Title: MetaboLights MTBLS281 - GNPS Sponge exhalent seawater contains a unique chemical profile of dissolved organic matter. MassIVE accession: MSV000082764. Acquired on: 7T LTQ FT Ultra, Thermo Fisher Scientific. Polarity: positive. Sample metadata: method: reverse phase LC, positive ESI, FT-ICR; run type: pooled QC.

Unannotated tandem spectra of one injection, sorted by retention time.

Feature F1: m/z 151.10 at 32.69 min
68.893/3
107.958/4
108.879/38
109.954/83
110.877/100
121.887/5
124.031/38
133.130/6
134.086/35
136.112/3

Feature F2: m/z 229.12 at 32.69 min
157.050/13
175.021/18
176.117/13
186.956/52
188.036/84
189.103/68
201.054/46
202.190/100
211.131/22
211.999/22

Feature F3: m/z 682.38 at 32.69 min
424.822/22
569.029/25
572.417/100
590.656/22
599.760/67
613.425/28
623.275/54
627.799/31
652.991/29
660.716/41

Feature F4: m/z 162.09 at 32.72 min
79.911/7
93.919/11
120.090/53
120.989/100
121.958/34
133.106/47
133.987/37
134.943/53
145.013/25
146.962/6

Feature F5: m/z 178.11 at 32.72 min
122.047/14
134.130/8
134.976/11
136.122/30
136.956/100
138.127/9
150.070/19
151.113/26
161.041/40
163.079/27

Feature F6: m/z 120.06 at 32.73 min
65.968/2
67.911/35
69.003/3
78.035/5
78.919/36
79.999/4
90.960/4
92.973/100
94.041/2
102.947/3

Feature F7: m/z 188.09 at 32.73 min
81.006/5
105.848/9
132.137/11
145.942/35
146.942/65
148.068/41
159.910/36
160.995/100
170.954/18
172.984/18

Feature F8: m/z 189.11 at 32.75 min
109.963/12
143.083/12
147.095/19
148.017/70
148.980/46
161.136/32
162.052/100
171.096/26
172.055/52
174.000/13

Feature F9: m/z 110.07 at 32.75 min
67.083/1
80.968/24
81.892/30
83.045/100
92.071/9
93.069/52
95.029/15

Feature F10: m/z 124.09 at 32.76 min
70.926/5
82.026/25
83.037/48
84.001/3
95.874/28
97.079/100
107.081/66
109.113/6

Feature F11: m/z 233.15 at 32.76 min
151.002/37
173.102/29
177.215/25
189.957/66
191.203/34
191.969/56
204.952/51
205.839/28
215.122/100
216.262/56

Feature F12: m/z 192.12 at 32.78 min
109.934/90
136.165/15
149.011/17
150.038/21
150.968/100
152.194/18
164.163/19
164.995/33
175.047/65
192.122/55

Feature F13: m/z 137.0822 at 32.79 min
82.049/5
94.950/37
95.994/100
96.936/42
97.943/7
108.930/7
109.953/41
110.980/13
120.924/16
122.957/7

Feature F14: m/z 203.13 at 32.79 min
147.020/17
158.986/36
160.975/93
161.986/100
163.123/72
175.132/45
176.069/29
185.072/25
186.136/42
188.001/26

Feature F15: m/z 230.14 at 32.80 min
135.993/43
162.045/32
188.236/56
189.093/95
190.090/61
202.085/25
203.115/100
212.092/50
212.919/52
215.177/59

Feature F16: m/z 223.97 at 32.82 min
163.950/28
165.065/29
166.995/22
179.221/18
182.149/47
183.060/38
195.088/20
195.975/27
206.045/62
207.035/100

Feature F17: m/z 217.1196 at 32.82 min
136.005/24
160.930/17
175.022/100
176.056/63
177.014/36
189.050/32
189.987/34
200.107/48
202.177/20
217.119/88

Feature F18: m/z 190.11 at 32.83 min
108.943/14
111.103/10
137.100/8
147.937/26
149.021/100
149.994/50
161.059/10
161.972/13
163.078/66
173.005/49

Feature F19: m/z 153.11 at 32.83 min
84.901/6
108.986/8
110.051/25
110.910/54
112.071/100
124.005/15
125.060/27
125.975/37
135.038/44
136.033/56

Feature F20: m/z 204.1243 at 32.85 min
137.033/13
149.036/13
161.146/13
162.015/39
163.016/100
163.994/37
176.114/25
177.057/40
187.053/91
189.042/12

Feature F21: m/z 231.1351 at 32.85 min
148.098/19
149.033/34
175.173/18
188.972/48
190.070/100
191.142/48
203.135/62
204.048/52
214.206/59
216.195/19

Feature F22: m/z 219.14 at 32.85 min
108.983/27
135.047/31
135.961/20
163.104/26
178.134/43
179.082/63
191.191/100
201.016/87
202.178/46
203.239/39

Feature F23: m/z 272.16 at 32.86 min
120.096/39
137.946/52
189.110/39
204.230/41
229.167/49
231.001/71
241.144/46
244.246/62
245.088/100
254.160/94

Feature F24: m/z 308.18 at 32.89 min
132.938/3
169.825/3
241.820/4
248.053/3
252.050/100
253.169/7
263.258/3
267.259/7
268.074/3
280.119/11

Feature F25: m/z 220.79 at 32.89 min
135.055/36
139.039/23
165.093/28
175.042/33
178.028/45
179.223/100
192.142/59
202.230/42
203.118/69
204.034/31

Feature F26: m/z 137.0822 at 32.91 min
67.963/2
94.916/100
95.939/2
97.013/2
108.895/1
109.984/12
119.913/14

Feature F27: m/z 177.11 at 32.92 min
81.878/31
83.048/26
134.945/43
136.033/100
136.938/15
149.086/39
150.170/21
159.055/20
160.089/30
162.031/11

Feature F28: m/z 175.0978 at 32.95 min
92.982/5
106.968/21
120.991/5
132.974/10
133.979/100
135.027/19
147.080/16
148.029/69
157.975/23
160.083/6

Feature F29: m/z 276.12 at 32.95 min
125.993/32
147.035/46
190.226/40
205.979/53
221.006/32
230.004/60
248.098/75
249.190/33
258.064/100
259.227/59

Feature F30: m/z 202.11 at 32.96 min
89.038/2
119.954/5
132.108/1
134.076/3
161.017/100
162.126/10
172.897/3
174.066/10
175.001/45
187.158/9

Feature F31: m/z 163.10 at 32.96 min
80.925/19
95.010/11
106.967/31
110.086/26
120.040/12
120.929/66
122.065/100
134.976/84
136.015/99
145.905/86

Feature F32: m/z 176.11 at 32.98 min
81.911/100
95.014/8
119.971/5
133.997/10
135.006/30
136.031/7
147.995/5
149.166/11
159.001/8
161.047/26

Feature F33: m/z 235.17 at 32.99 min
112.004/9
123.128/10
176.063/8
179.046/100
192.112/17
193.133/25
207.155/12
208.078/9
217.185/12
218.057/16

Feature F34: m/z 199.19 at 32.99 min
82.975/52
97.042/39
152.938/34
157.063/99
157.962/52
158.968/76
171.096/46
172.080/100
181.130/38
184.119/79

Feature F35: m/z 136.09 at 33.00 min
81.923/3
93.877/18
94.933/100
96.008/10
107.047/3
108.043/10
108.940/71
110.118/3
118.982/17
121.004/19
